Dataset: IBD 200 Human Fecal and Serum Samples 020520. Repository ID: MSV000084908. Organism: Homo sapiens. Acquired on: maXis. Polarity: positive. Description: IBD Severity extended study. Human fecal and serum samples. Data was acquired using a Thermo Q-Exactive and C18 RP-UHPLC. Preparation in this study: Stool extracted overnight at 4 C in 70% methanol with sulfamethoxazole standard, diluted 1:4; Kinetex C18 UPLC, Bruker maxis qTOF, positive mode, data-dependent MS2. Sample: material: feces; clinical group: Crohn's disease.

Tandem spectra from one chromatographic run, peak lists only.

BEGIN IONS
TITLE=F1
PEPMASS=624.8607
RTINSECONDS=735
90.9752 5
158.9612 6
200.9521 5
216.9220 8
218.9231 4
221.1143 2
226.9491 21
235.0939 2
284.9608 2
354.8966 2
475.9966 2
477.9906 3
540.0049 10
558.0153 4
621.9567 3
622.0280 100
623.0272 21
623.3352 2
END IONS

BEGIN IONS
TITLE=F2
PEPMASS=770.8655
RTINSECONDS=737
90.9767 7
123.0394 5
137.0561 6
158.9641 12
195.1019 7
200.9496 12
218.9192 7
223.0919 4
226.9499 100
294.9335 7
362.9244 31
383.1663 7
404.9156 7
430.9126 34
498.8986 6
556.5219 5
767.6547 4
767.7040 7
END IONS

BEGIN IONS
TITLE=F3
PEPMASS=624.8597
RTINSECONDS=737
90.9749 4
123.0418 4
158.9636 6
195.0947 3
200.9492 6
216.9192 2
226.9497 21
237.1071 3
309.1300 2
393.9790 2
415.9745 3
455.9930 3
477.9936 3
540.0001 10
558.0162 5
559.0114 2
622.0286 100
623.0325 18
END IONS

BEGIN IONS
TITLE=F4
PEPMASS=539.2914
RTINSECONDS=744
90.9766 12
123.0404 14
137.0576 8
158.9629 11
181.0772 9
195.0971 8
200.9506 100
207.0974 7
226.9519 15
237.1108 8
256.2627 17
257.2740 7
267.1171 10
283.2661 8
295.1496 10
311.2904 7
537.2635 13
537.3061 7
END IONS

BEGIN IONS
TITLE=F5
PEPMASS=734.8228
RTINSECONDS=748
90.9752 16
111.0033 7
137.0577 9
158.9623 16
200.9503 14
221.1190 6
226.9507 100
237.1103 9
271.1202 10
279.1560 8
307.1446 7
311.1485 11
339.0838 7
339.1412 7
362.9262 8
381.1846 7
399.1994 7
430.9168 9
END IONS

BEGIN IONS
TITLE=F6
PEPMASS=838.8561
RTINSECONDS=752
82.9466 5
137.0579 8
158.9627 8
175.0394 5
200.9527 7
216.9205 8
226.9497 96
294.9384 19
309.1696 6
336.9290 21
362.9262 91
404.9142 6
430.9124 100
431.9158 6
436.8620 5
497.2385 7
498.9028 11
566.8909 19
END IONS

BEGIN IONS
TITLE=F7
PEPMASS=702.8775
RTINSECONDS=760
90.9761 9
123.0409 4
145.0243 3
158.9638 21
195.0952 4
200.9473 7
216.9177 4
226.9500 100
267.1167 3
294.9380 8
307.1074 3
339.1424 3
362.9248 14
364.9280 3
430.9146 3
437.1971 4
699.6323 3
700.6198 3
END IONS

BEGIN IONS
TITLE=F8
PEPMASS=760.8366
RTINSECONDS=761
123.0411 9
158.9604 12
200.9537 10
216.9233 34
218.9196 24
226.9503 100
284.9054 9
294.9382 9
336.9276 12
352.9035 18
354.8959 11
362.9271 27
385.2186 7
420.8825 18
430.9111 17
488.8700 14
757.3527 6
757.6787 6
END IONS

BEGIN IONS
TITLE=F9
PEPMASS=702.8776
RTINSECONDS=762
90.9748 4
158.9631 23
191.1026 3
197.0804 5
200.9509 8
209.0758 3
211.0919 4
216.9259 6
226.9496 100
227.9522 5
237.1082 6
253.1052 4
294.9316 4
313.1365 3
362.9211 15
430.9072 5
443.2546 3
700.6318 4
END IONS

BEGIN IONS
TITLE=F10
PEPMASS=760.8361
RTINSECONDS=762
83.0595 6
122.0327 6
158.9606 13
197.0767 7
200.9529 5
216.9219 26
226.9497 100
237.1096 7
253.1043 7
279.1220 6
279.1510 6
284.9102 5
352.9010 20
354.9001 13
362.9269 17
420.8846 21
430.9224 11
757.6475 8
END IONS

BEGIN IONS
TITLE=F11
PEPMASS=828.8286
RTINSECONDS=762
90.9781 9
123.0425 8
132.9874 9
158.9585 8
200.9489 13
216.9222 21
218.9193 8
226.9508 100
237.1100 9
268.9380 10
295.1469 10
352.8956 22
362.9214 20
420.8803 30
430.9126 22
489.8856 9
556.8625 7
624.8661 8
END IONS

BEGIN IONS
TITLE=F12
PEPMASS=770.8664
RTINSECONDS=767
97.1015 5
123.0419 4
158.9608 5
193.0859 3
200.9512 7
209.0777 4
211.0926 4
221.1093 3
226.9498 100
237.1046 6
294.9389 10
296.1528 3
336.9250 4
362.9269 29
365.1853 4
399.2155 3
430.9134 27
498.8945 5
END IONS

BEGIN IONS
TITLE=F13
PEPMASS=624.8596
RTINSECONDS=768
90.9756 5
123.0420 4
137.0564 3
158.9627 7
181.0843 2
193.0835 3
195.0965 2
200.9532 5
216.9239 8
218.9165 2
226.9510 12
251.1235 3
253.1045 3
477.9937 4
540.0062 10
558.0142 2
622.0287 100
623.0305 14
END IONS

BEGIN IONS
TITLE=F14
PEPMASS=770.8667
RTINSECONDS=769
90.9752 5
153.0517 5
158.9624 30
179.0682 6
195.0988 5
200.9491 8
226.9505 100
228.9579 5
294.9354 11
327.0080 5
336.9209 7
362.9252 37
364.9257 6
411.1907 5
430.9110 22
498.9081 5
767.7109 6
768.7159 5
END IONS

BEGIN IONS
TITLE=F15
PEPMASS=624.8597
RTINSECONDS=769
90.9747 3
123.0392 3
158.9640 6
181.0808 2
200.9500 2
209.0779 3
216.9215 9
218.9200 3
226.9491 11
235.1281 2
237.1036 3
455.9792 3
475.9904 2
477.9875 5
540.0019 9
558.0208 4
622.0290 100
623.0298 19
END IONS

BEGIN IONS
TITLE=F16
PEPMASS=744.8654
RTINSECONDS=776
83.0601 11
137.0561 12
158.9631 20
193.0781 14
195.0915 7
200.9517 100
209.0775 12
226.9494 33
237.1069 15
295.1542 9
297.1291 8
309.1630 8
336.9269 47
404.9129 35
472.9051 11
741.6259 11
741.6716 9
742.6677 7
END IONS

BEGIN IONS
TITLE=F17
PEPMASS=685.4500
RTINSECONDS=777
123.0417 17
147.0008 17
158.9637 66
175.0341 22
195.1004 15
200.9492 23
216.9215 46
217.9244 18
221.1192 19
222.1170 17
226.9501 100
243.9390 27
251.1237 25
295.1535 21
309.1723 15
336.9288 15
411.2257 20
683.6319 43
END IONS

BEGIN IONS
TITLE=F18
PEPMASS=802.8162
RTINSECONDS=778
90.9751 8
123.0386 8
158.9633 15
200.9498 16
226.9493 100
253.1075 6
268.9367 6
294.9370 10
298.9681 10
309.1684 7
323.1471 9
326.9044 9
336.9297 20
362.9236 20
383.1830 6
430.9099 13
498.8991 10
799.7164 6
END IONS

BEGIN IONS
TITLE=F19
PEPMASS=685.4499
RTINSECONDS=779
123.0410 77
158.9625 68
179.0641 35
183.0619 25
193.0805 36
195.0999 30
216.9213 68
226.9480 100
267.1162 37
293.1303 26
295.1489 26
336.9243 22
345.1264 23
365.1887 24
420.8908 26
683.3249 23
683.5380 25
683.6447 48
END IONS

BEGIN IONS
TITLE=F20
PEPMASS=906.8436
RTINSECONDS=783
158.9635 14
200.9530 14
226.9481 100
227.9578 8
362.9231 33
404.9193 13
430.9146 78
431.9174 7
432.9203 9
456.9626 7
498.9029 13
556.8794 7
566.8880 19
608.8773 8
634.8812 14
702.8655 9
703.8751 7
903.4601 8
END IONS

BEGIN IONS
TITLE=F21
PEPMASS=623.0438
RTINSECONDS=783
90.9717 14
123.0403 25
137.0550 16
158.9631 28
181.0807 16
200.9505 68
216.9195 45
226.9509 100
331.9486 18
351.9598 19
393.9727 20
395.9662 15
415.9778 21
455.9870 20
475.9902 25
477.9845 41
540.0048 79
558.0114 29
END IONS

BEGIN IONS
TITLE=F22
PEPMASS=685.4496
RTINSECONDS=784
90.9757 27
123.0402 27
137.0586 32
158.9639 21
197.0790 27
200.9533 58
216.9212 37
218.9240 22
226.9492 100
237.1091 31
243.9435 26
279.1179 27
280.8932 24
336.9248 27
342.8658 22
550.1604 20
683.3463 42
683.6306 31
END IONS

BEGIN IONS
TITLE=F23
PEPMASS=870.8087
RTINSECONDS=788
90.9787 8
137.0573 8
158.9615 29
226.9491 100
294.9389 15
326.9030 12
336.9275 22
362.9253 35
378.9120 17
394.8837 7
404.9172 9
420.8837 12
430.9137 36
462.8642 10
472.8961 9
498.8951 10
598.8581 8
692.8580 7
END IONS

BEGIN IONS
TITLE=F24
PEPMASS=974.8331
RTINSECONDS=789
158.9638 10
200.9526 8
226.9500 82
294.9325 7
336.9277 7
362.9233 46
430.9149 100
431.9102 7
472.8869 5
498.8973 40
566.8892 59
567.8849 11
568.8902 5
634.8733 28
702.8647 21
703.8725 9
770.8403 9
974.8398 5
END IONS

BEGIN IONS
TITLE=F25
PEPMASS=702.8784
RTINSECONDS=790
90.9753 6
158.9620 17
200.9509 2
226.9501 100
227.9516 4
228.9538 2
294.8657 1
294.9364 6
362.9258 15
363.9290 2
430.9120 11
431.9167 1
498.9011 1
END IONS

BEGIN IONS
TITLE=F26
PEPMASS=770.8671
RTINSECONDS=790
90.9762 2
158.9641 14
181.0808 1
200.9502 2
226.9498 100
227.9531 5
228.9528 2
294.9363 9
362.9255 39
363.9271 3
364.9275 1
430.9130 29
431.9192 3
436.8687 1
498.8984 5
566.8857 3
634.8865 2
702.8654 2
END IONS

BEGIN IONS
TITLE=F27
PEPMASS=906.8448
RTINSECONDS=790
90.9763 9
158.9617 12
226.9501 85
294.9362 10
336.9272 6
362.9255 82
363.9227 5
420.8890 4
430.9120 100
431.9107 7
472.9019 4
498.9024 38
540.8822 5
566.8892 25
634.8754 14
640.8345 5
702.8619 14
770.8657 4
END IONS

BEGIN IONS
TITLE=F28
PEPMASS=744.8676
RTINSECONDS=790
83.0587 5
90.9755 7
158.9627 4
181.0802 4
200.9515 38
226.9494 43
336.9267 94
337.9263 5
362.9245 9
404.9155 89
405.9221 9
430.9092 12
472.9001 100
473.8934 5
514.8798 5
540.8888 59
542.8878 4
608.8757 18
END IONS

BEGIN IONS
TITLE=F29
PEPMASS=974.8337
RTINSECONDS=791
90.9762 5
158.9607 5
200.9573 5
226.9505 58
227.9480 3
294.9367 9
362.9257 48
430.1354 3
430.9141 100
432.9183 4
472.9048 6
498.9022 61
540.8833 4
566.8882 41
567.8952 3
634.8729 25
702.8616 18
770.8560 7
END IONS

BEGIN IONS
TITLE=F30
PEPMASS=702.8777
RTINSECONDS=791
90.9756 7
158.9624 19
200.9498 1
226.9503 100
227.9546 3
228.9533 2
294.9379 7
362.9252 13
430.9128 7
END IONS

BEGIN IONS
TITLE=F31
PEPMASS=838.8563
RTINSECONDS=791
90.9757 4
158.9615 8
226.9502 100
227.9564 3
294.9378 14
362.9251 65
363.9256 5
364.9307 3
430.9117 82
431.9188 4
472.8989 2
498.8991 15
499.8996 2
500.8994 2
566.8861 6
567.8902 2
634.8773 3
702.8672 2
END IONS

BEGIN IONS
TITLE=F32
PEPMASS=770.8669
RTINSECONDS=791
90.9756 5
123.0389 2
158.9627 15
200.9486 3
226.9502 100
227.9543 6
228.9558 2
294.9372 8
295.1474 1
336.9259 1
362.9252 43
420.8814 1
430.8328 1
430.9139 25
431.9063 1
498.8969 5
566.8839 3
634.8743 1
END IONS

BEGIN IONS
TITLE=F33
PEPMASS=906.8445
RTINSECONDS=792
90.9745 6
158.9618 8
226.9507 85
227.9605 8
294.9364 8
336.9216 4
362.9262 82
363.9278 6
430.9129 100
431.9155 6
498.8979 42
566.8864 38
634.8736 15
635.8752 3
702.8602 6
703.8698 3
770.8648 5
838.8564 3
END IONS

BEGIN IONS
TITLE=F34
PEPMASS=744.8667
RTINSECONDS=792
64.9766 4
83.0595 8
90.9798 4
158.9629 9
200.9508 100
201.9561 3
226.9496 24
268.9406 5
280.8965 3
310.9230 4
336.9251 73
337.9238 3
404.9123 20
405.9143 3
430.9233 4
472.9041 11
514.8872 4
582.8694 3
END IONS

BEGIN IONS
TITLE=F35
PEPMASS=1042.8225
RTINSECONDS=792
90.9742 12
158.9645 16
226.9521 62
294.9362 11
362.9252 58
430.9112 100
431.9265 11
472.9027 7
498.9025 78
566.8841 72
608.8748 7
634.8741 56
635.8765 17
702.8620 57
703.8587 11
770.8523 35
838.8364 14
906.8329 10
END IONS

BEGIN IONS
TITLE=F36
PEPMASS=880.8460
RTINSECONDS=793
90.9753 5
158.9627 5
200.9509 27
226.9501 44
294.9336 7
336.9241 100
362.9204 12
378.9182 5
404.9139 57
405.9165 6
430.9172 8
472.9019 80
473.9045 7
540.8858 38
541.8943 5
582.8788 6
608.8734 11
650.8525 6
END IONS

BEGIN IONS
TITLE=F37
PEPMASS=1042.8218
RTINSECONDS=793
158.9603 11
226.9506 87
362.9261 46
430.9130 100
472.8935 6
498.9008 53
499.9054 8
500.9061 6
566.8878 66
567.8906 7
634.8729 57
636.8817 6
702.8643 39
703.8646 9
770.8501 33
771.8698 7
838.8490 9
974.8044 8
END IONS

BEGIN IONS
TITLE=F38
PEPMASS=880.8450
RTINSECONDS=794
90.9760 11
123.0388 7
158.9653 16
200.9527 61
226.9501 57
336.9272 100
337.9288 6
362.9214 5
404.9135 43
416.8844 5
430.9117 6
472.9019 53
473.9083 5
540.8890 37
541.8922 7
582.8836 6
608.8709 31
676.8621 8
END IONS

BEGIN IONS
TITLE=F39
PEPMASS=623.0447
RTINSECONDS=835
289.9425 6
290.9281 5
331.9526 9
351.9620 8
353.9560 4
393.9682 19
413.9761 10
415.9723 10
455.9868 19
457.9850 5
475.9948 16
477.9914 32
540.0062 100
541.0079 12
558.0159 28
559.0210 5
END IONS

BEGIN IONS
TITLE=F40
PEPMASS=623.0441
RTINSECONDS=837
289.9430 5
290.9273 4
331.9548 8
351.9597 6
353.9549 4
393.9705 19
395.9673 5
413.9764 13
415.9723 14
455.9868 17
457.9818 5
475.9944 16
477.9888 36
478.9865 4
540.0055 100
541.0084 11
558.0159 35
END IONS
